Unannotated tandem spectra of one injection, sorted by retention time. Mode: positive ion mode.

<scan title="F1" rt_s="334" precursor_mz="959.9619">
<mz>285.977 332.784 489.193 546.946 818.122 844.009 844.963 866.708 957.989 959.960</mz>
<abundance>21 12 18 12 19 10 10 17 18 100</abundance>
</scan>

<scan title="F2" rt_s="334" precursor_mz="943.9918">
<mz>241.055 323.156 337.217 474.262 569.958 770.050 805.212 923.276 925.057 943.996</mz>
<abundance>15 11 12 9 6 7 6 8 8 100</abundance>
</scan>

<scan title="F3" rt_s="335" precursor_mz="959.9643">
<mz>273.986 367.985 503.822 504.897 565.956 892.988 957.094 957.865 958.018 959.973</mz>
<abundance>17 16 14 20 13 13 15 19 17 100</abundance>
</scan>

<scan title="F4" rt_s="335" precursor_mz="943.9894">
<mz>115.033 299.267 444.822 592.996 698.942 760.636 864.382 909.531 929.306 943.997</mz>
<abundance>11 13 8 9 6 11 6 12 6 100</abundance>
</scan>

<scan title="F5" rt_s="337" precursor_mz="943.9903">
<mz>248.922 350.880 412.800 423.009 545.601 565.964 750.662 752.915 860.948 943.993</mz>
<abundance>14 7 11 10 8 10 9 3 12 100</abundance>
</scan>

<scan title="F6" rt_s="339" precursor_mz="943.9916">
<mz>181.114 245.094 498.766 511.081 608.284 653.325 806.347 884.701 907.183 943.996</mz>
<abundance>3 4 10 7 10 7 3 12 5 100</abundance>
</scan>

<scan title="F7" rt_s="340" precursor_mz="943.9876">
<mz>286.859 367.072 426.928 430.890 676.694 755.748 901.017 904.004 921.966 943.999</mz>
<abundance>8 6 6 10 7 5 9 7 10 100</abundance>
</scan>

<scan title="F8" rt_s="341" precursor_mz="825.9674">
<mz>242.878 245.885 265.902 280.941 282.180 331.199 357.910 581.940 721.790 824.059</mz>
<abundance>25 58 26 26 34 34 49 100 41 25</abundance>
</scan>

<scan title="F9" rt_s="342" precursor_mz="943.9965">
<mz>302.224 343.101 437.045 448.934 576.331 683.115 757.039 784.124 923.034 944.006</mz>
<abundance>13 15 12 15 13 13 15 15 17 100</abundance>
</scan>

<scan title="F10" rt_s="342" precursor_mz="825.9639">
<mz>189.916 228.889 233.055 245.894 337.900 467.906 469.918 583.906 693.943 825.956</mz>
<abundance>14 13 11 12 11 13 12 12 23 100</abundance>
</scan>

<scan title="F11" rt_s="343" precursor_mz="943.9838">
<mz>251.982 299.178 379.292 485.906 609.018 842.037 943.995</mz>
<abundance>10 10 7 8 5 7 100</abundance>
</scan>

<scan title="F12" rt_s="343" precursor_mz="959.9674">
<mz>288.012 411.859 432.156 576.852 663.806 704.969 865.260 901.994 958.013 959.969</mz>
<abundance>11 17 12 14 10 10 10 9 27 100</abundance>
</scan>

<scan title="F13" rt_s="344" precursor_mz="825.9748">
<mz>164.923 337.906 491.935 543.959 581.940 584.821 688.794 695.926 724.940 825.971</mz>
<abundance>20 13 11 19 25 14 15 12 11 100</abundance>
</scan>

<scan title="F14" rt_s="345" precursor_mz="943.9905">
<mz>87.977 412.827 513.821 643.097 683.960 761.133 822.872 861.525 941.006 943.985</mz>
<abundance>8 6 6 5 7 11 6 4 4 100</abundance>
</scan>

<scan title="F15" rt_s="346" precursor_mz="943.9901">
<mz>225.881 250.176 419.935 453.953 490.027 499.083 736.714 853.287 880.018 944.004</mz>
<abundance>12 11 9 11 8 7 10 11 11 100</abundance>
</scan>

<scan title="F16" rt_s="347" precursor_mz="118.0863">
<mz>118.086</mz>
<abundance>100</abundance>
</scan>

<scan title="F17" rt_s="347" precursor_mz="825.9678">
<mz>245.892 264.887 283.824 470.921 577.979 583.929 686.968 764.140 789.996 825.974</mz>
<abundance>14 18 13 17 19 26 17 19 15 100</abundance>
</scan>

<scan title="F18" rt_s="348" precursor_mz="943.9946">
<mz>416.265 461.101 591.078 713.813 720.298 739.237 826.898 860.243 910.987 943.988</mz>
<abundance>9 10 4 10 6 13 5 12 11 100</abundance>
</scan>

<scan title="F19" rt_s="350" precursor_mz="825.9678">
<mz>212.913 307.902 320.888 439.157 467.935 469.911 581.933 583.935 693.939 825.962</mz>
<abundance>15 18 15 17 15 15 14 16 16 100</abundance>
</scan>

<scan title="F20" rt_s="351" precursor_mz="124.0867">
<mz>123.081 124.038 124.083</mz>
<abundance>26 22 100</abundance>
</scan>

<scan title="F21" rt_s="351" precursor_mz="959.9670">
<mz>417.821 560.588 565.960 650.230 701.977 712.678 825.875 827.386 958.013 959.975</mz>
<abundance>12 8 8 6 10 8 6 8 18 100</abundance>
</scan>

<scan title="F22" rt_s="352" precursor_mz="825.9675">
<mz>192.124 244.975 263.904 270.914 431.902 447.924 561.916 581.935 690.914 825.968</mz>
<abundance>16 16 15 21 16 22 21 17 33 100</abundance>
</scan>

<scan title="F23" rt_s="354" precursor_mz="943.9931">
<mz>140.066 329.940 513.039 566.532 570.889 729.710 873.858 896.969 902.682 943.990</mz>
<abundance>11 8 6 5 9 7 5 5 6 100</abundance>
</scan>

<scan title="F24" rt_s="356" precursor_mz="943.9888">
<mz>305.011 460.815 493.024 497.136 653.902 735.996 803.022 836.924 904.942 944.002</mz>
<abundance>14 14 13 13 11 11 9 11 11 100</abundance>
</scan>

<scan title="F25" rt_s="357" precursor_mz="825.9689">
<mz>236.954 266.883 357.916 469.915 479.960 514.027 581.940 584.901 784.022 825.976</mz>
<abundance>21 16 23 20 31 28 27 27 24 100</abundance>
</scan>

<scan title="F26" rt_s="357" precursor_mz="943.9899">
<mz>499.105 530.741 530.917 623.073 699.930 737.991 768.319 860.532 941.043 943.992</mz>
<abundance>12 19 20 10 17 20 15 11 11 100</abundance>
</scan>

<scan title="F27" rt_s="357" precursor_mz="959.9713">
<mz>172.988 198.994 240.894 241.104 312.779 453.938 711.948 813.827 958.022 959.977</mz>
<abundance>21 24 24 18 24 16 16 15 35 100</abundance>
</scan>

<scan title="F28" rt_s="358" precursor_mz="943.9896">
<mz>392.923 413.037 537.813 549.922 645.603 861.890 900.214 943.988</mz>
<abundance>6 10 10 9 7 4 9 100</abundance>
</scan>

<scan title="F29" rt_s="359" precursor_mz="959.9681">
<mz>231.031 565.964 582.734 696.692 697.000 844.935 918.880 922.054 957.988 959.977</mz>
<abundance>12 8 13 16 12 12 8 20 21 100</abundance>
</scan>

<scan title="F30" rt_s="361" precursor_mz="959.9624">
<mz>305.979 334.933 346.855 370.855 429.258 440.796 529.874 881.722 923.023 959.956</mz>
<abundance>19 34 19 19 27 22 19 21 24 100</abundance>
</scan>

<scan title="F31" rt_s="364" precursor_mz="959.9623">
<mz>242.930 454.157 489.928 594.817 687.982 766.811 934.073 936.069 957.973 959.961</mz>
<abundance>14 10 12 13 8 14 7 10 15 100</abundance>
</scan>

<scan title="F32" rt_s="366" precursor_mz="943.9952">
<mz>271.117 377.052 428.236 666.919 747.059 763.716 780.505 888.109 940.479 943.994</mz>
<abundance>5 9 4 5 4 3 5 5 9 100</abundance>
</scan>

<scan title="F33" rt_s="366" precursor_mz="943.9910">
<mz>321.242 438.271 489.283 512.192 518.174 667.288 774.628 939.892 941.219 943.991</mz>
<abundance>5 6 7 6 6 6 5 7 8 100</abundance>
</scan>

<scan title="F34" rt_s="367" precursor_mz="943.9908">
<mz>405.822 458.692 491.151 502.814 516.036 521.794 854.979 879.069 943.995</mz>
<abundance>5 13 8 7 10 9 7 5 100</abundance>
</scan>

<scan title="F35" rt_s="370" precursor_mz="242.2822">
<mz>242.284</mz>
<abundance>100</abundance>
</scan>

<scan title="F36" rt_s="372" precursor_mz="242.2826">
<mz>226.221 242.279</mz>
<abundance>7 100</abundance>
</scan>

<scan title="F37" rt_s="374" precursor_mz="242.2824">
<mz>241.217 242.221 242.286</mz>
<abundance>10 3 100</abundance>
</scan>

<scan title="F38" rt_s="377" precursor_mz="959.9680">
<mz>229.922 260.993 304.915 378.907 467.922 474.240 531.859 825.942 957.998 959.966</mz>
<abundance>18 20 16 12 33 19 8 14 29 100</abundance>
</scan>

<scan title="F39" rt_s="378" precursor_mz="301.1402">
<mz>111.116 167.009 199.019 223.061 240.230 245.074 258.153</mz>
<abundance>73 100 89 83 60 33 65</abundance>
</scan>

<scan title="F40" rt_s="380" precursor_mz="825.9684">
<mz>238.961 339.902 356.904 469.936 472.208 473.752 693.940 695.951 789.731 825.969</mz>
<abundance>15 15 15 14 15 12 23 13 13 100</abundance>
</scan>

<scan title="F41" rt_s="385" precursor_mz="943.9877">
<mz>311.186 334.812 365.122 397.989 599.140 787.014 825.177 874.520 901.100 925.974</mz>
<abundance>62 47 61 57 49 100 51 35 49 36</abundance>
</scan>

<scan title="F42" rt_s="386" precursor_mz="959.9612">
<mz>86.097 285.340 300.894 321.931 374.994 494.174 568.304 825.946 957.977 959.971</mz>
<abundance>11 6 12 9 7 7 13 14 7 100</abundance>
</scan>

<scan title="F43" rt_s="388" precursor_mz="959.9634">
<mz>271.294 353.816 375.915 503.060 591.023 714.934 825.999 915.846 958.001 959.969</mz>
<abundance>8 8 9 9 9 12 7 7 15 100</abundance>
</scan>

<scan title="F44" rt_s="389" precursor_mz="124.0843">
<mz>124.028 124.086</mz>
<abundance>14 100</abundance>
</scan>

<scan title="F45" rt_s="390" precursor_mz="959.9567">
<mz>227.925 298.816 335.097 343.147 554.635 623.085 652.640 872.894 903.027 957.979</mz>
<abundance>55 71 49 45 45 44 45 51 62 100</abundance>
</scan>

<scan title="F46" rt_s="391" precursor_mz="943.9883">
<mz>380.860 403.132 460.973 511.879 546.636 547.641 668.000 688.362 944.000</mz>
<abundance>6 7 6 9 8 9 13 6 100</abundance>
</scan>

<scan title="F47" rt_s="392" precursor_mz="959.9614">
<mz>303.114 392.744 402.808 505.944 547.790 643.117 936.025 958.268 958.322 959.961</mz>
<abundance>15 10 14 10 13 12 12 15 16 100</abundance>
</scan>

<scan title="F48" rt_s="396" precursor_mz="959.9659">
<mz>377.104 562.824 570.974 645.786 694.977 713.970 714.804 916.232 958.007 959.974</mz>
<abundance>8 15 17 8 9 16 9 8 27 100</abundance>
</scan>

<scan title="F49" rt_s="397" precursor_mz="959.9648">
<mz>328.891 330.072 428.957 477.851 533.734 581.941 858.573 899.114 957.992 959.971</mz>
<abundance>10 15 15 10 10 11 11 14 12 100</abundance>
</scan>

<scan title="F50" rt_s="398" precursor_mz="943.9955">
<mz>236.985 319.104 487.023 745.672 761.238 812.098 814.433 851.886 886.931 943.984</mz>
<abundance>10 16 8 6 5 7 3 6 9 100</abundance>
</scan>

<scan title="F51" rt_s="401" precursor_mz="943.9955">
<mz>268.888 326.856 337.162 394.869 537.517 557.284 578.559 863.024 875.991 904.939</mz>
<abundance>100 52 67 34 79 69 74 50 34 34</abundance>
</scan>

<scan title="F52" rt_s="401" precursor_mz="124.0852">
<mz>124.063 124.085</mz>
<abundance>20 100</abundance>
</scan>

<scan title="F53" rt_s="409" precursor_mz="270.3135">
<mz>113.126 270.314</mz>
<abundance>11 100</abundance>
</scan>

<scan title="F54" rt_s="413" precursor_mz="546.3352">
<mz>260.903 263.041 264.048 319.103 375.126 375.174 485.203 487.295 488.320 509.260</mz>
<abundance>11 16 10 22 13 52 10 100 17 13</abundance>
</scan>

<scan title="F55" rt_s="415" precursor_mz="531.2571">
<mz>263.037 278.890 319.122 367.859 375.157 516.223 526.972 527.258 531.255</mz>
<abundance>12 10 10 9 13 10 10 7 100</abundance>
</scan>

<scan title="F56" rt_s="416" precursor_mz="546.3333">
<mz>119.021 243.074 263.047 319.102 375.174 376.192 431.249 432.228 487.300 488.301</mz>
<abundance>11 11 32 23 45 21 14 9 100 42</abundance>
</scan>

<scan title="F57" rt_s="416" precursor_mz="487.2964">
<mz>263.045 264.050 319.109 320.115 375.128 375.168 376.184 431.236 432.239 487.302</mz>
<abundance>32 11 59 10 9 100 18 75 23 81</abundance>
</scan>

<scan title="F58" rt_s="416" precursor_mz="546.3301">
<mz>216.921 263.043 375.117 375.169 376.182 377.171 421.159 487.295 488.303 523.339</mz>
<abundance>15 31 20 76 18 16 24 100 28 15</abundance>
</scan>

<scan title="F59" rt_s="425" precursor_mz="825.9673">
<mz>227.932 305.926 312.967 335.908 337.882 469.898 482.816 593.638 823.544 825.963</mz>
<abundance>21 22 13 15 13 21 28 12 21 100</abundance>
</scan>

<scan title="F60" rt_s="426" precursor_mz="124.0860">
<mz>123.083 124.086</mz>
<abundance>12 100</abundance>
</scan>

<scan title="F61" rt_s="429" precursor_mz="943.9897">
<mz>303.095 310.965 500.223 844.346 850.374 882.919 884.225 896.682 924.042 943.993</mz>
<abundance>12 6 9 6 9 12 9 7 8 100</abundance>
</scan>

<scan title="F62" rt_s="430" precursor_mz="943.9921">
<mz>279.177 304.833 328.983 446.768 752.934 754.205 876.645 944.002</mz>
<abundance>11 10 11 12 11 7 7 100</abundance>
</scan>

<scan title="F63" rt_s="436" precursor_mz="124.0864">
<mz>118.040 124.085</mz>
<abundance>14 100</abundance>
</scan>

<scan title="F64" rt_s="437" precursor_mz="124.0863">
<mz>115.964 124.084</mz>
<abundance>8 100</abundance>
</scan>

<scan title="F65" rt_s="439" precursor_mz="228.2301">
<mz>90.975 228.233</mz>
<abundance>22 100</abundance>
</scan>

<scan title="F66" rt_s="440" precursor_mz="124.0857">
<mz>102.975 124.087</mz>
<abundance>9 100</abundance>
</scan>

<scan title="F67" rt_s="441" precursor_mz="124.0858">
<mz>123.092 124.034 124.059 124.085</mz>
<abundance>19 20 13 100</abundance>
</scan>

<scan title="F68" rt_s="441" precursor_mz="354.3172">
<mz>95.014 164.043 181.183 292.257 295.277 313.254 331.299 332.286 332.321 354.314</mz>
<abundance>14 15 11 18 22 14 89 17 10 100</abundance>
</scan>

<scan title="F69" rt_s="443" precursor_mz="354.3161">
<mz>98.046 120.044 226.960 247.224 295.277 309.821 331.304 332.299 349.306 354.316</mz>
<abundance>18 18 14 19 9 14 100 16 11 90</abundance>
</scan>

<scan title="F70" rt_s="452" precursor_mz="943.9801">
<mz>136.055 261.912 296.896 302.149 306.891 519.250 621.277 806.796 940.462 943.984</mz>
<abundance>20 10 10 13 14 14 14 10 8 100</abundance>
</scan>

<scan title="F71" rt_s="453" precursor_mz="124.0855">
<mz>124.086</mz>
<abundance>100</abundance>
</scan>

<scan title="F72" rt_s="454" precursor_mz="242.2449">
<mz>186.108 201.189 242.245</mz>
<abundance>5 16 100</abundance>
</scan>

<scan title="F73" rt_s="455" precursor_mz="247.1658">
<mz>80.950 107.968 124.088 125.098 125.926 148.154 202.089 206.139 207.122 220.025</mz>
<abundance>24 32 100 16 8 4 6 25 12 15</abundance>
</scan>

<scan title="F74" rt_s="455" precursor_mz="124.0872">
<mz>123.089 124.033 124.086</mz>
<abundance>10 13 100</abundance>
</scan>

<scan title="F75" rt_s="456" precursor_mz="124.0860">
<mz>123.092 124.034 124.086 124.201</mz>
<abundance>15 6 100 3</abundance>
</scan>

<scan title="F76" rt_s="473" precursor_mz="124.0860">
<mz>115.950 124.086</mz>
<abundance>4 100</abundance>
</scan>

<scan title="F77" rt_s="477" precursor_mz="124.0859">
<mz>124.035 124.087</mz>
<abundance>9 100</abundance>
</scan>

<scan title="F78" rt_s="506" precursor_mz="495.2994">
<mz>107.967 158.020 253.175 284.812 309.204 371.798 434.219 450.895 493.172 495.300</mz>
<abundance>7 7 6 15 7 9 6 5 5 100</abundance>
</scan>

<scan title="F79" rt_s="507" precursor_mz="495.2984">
<mz>195.092 354.976 453.017 493.229 495.301</mz>
<abundance>5 9 3 14 100</abundance>
</scan>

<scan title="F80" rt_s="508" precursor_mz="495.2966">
<mz>271.279 276.122 284.810 296.189 314.833 353.262 411.069 427.293 493.546 495.300</mz>
<abundance>5 5 4 6 7 5 8 4 5 100</abundance>
</scan>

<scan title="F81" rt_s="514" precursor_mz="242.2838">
<mz>83.082 202.983 214.094 223.129</mz>
<abundance>81 44 100 74</abundance>
</scan>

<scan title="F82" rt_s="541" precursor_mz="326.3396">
<mz>98.044 208.088 281.899 322.894 326.341</mz>
<abundance>10 9 7 3 100</abundance>
</scan>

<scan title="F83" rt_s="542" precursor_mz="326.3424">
<mz>239.247 240.885 309.328 326.340</mz>
<abundance>10 15 6 100</abundance>
</scan>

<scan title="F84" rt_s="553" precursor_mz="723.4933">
<mz>383.139 439.202 440.203 495.265 551.330 552.327 607.392 663.452 664.455 685.435</mz>
<abundance>39 33 13 49 43 22 28 100 53 48</abundance>
</scan>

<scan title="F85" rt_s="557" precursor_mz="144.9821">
<mz>103.954 121.965 144.979</mz>
<abundance>16 78 100</abundance>
</scan>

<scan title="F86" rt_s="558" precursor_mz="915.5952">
<mz>299.260 327.284 328.299 347.093 405.138 547.028 645.327 646.347 673.371 915.600</mz>
<abundance>9 9 8 6 9 6 8 9 14 100</abundance>
</scan>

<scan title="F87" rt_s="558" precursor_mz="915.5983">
<mz>179.180 300.259 348.054 405.130 645.338 661.736 673.388 686.442 844.072 915.597</mz>
<abundance>8 11 5 13 22 6 10 9 6 100</abundance>
</scan>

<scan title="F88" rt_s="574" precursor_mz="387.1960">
<mz>167.147 214.117 247.162 257.162 341.192 343.202 385.257 387.196</mz>
<abundance>18 15 6 11 11 11 20 100</abundance>
</scan>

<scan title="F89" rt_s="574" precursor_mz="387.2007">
<mz>123.077 184.208 187.094 200.974 278.806 355.072 370.299 385.243 387.196</mz>
<abundance>15 8 13 11 7 5 11 9 100</abundance>
</scan>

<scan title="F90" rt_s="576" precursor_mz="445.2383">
<mz>107.946 107.969 293.257 353.221 379.817 387.238 397.827 443.344 445.239</mz>
<abundance>15 11 21 10 14 13 10 13 100</abundance>
</scan>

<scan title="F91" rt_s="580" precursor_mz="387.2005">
<mz>163.113 166.099 265.218 275.112 292.894 344.884 385.159 385.210 385.315 387.201</mz>
<abundance>12 16 16 14 16 12 4 25 9 100</abundance>
</scan>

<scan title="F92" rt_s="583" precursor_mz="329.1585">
<mz>141.984 158.967 165.113 208.139 213.871 270.278 282.271 284.806 327.209 329.157</mz>
<abundance>20 18 16 15 16 76 16 24 15 100</abundance>
</scan>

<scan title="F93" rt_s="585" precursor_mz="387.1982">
<mz>130.135 167.103 217.036 219.101 348.844 385.147 385.238 387.199</mz>
<abundance>11 10 14 3 15 20 10 100</abundance>
</scan>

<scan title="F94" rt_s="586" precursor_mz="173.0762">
<mz>172.113 172.172 173.080 173.237</mz>
<abundance>21 13 100 5</abundance>
</scan>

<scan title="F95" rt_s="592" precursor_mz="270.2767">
<mz>129.986 211.087 230.138 254.215</mz>
<abundance>55 25 78 100</abundance>
</scan>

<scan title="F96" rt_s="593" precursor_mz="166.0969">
<mz>124.086 166.094</mz>
<abundance>19 100</abundance>
</scan>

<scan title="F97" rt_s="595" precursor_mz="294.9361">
<mz>90.976 91.977 158.957 172.082 207.124 226.952 227.953 228.026 252.128</mz>
<abundance>35 5 41 7 5 100 8 2 6</abundance>
</scan>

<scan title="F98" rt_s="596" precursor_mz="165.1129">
<mz>124.087 125.082 149.086 165.110</mz>
<abundance>27 25 11 100</abundance>
</scan>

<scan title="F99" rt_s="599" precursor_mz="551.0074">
<mz>115.966 119.956 140.059 250.907 268.918 359.015 509.984 526.960 527.990 537.006</mz>
<abundance>100 58 36 62 39 46 39 41 41 65</abundance>
</scan>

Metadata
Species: Staphylococcus aureus
MS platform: maXis
Preparation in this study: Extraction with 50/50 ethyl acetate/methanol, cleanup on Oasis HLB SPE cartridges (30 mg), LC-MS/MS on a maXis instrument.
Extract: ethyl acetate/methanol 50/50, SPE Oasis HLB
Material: bacterial isolate extract
Clinical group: atopic dermatitis
Data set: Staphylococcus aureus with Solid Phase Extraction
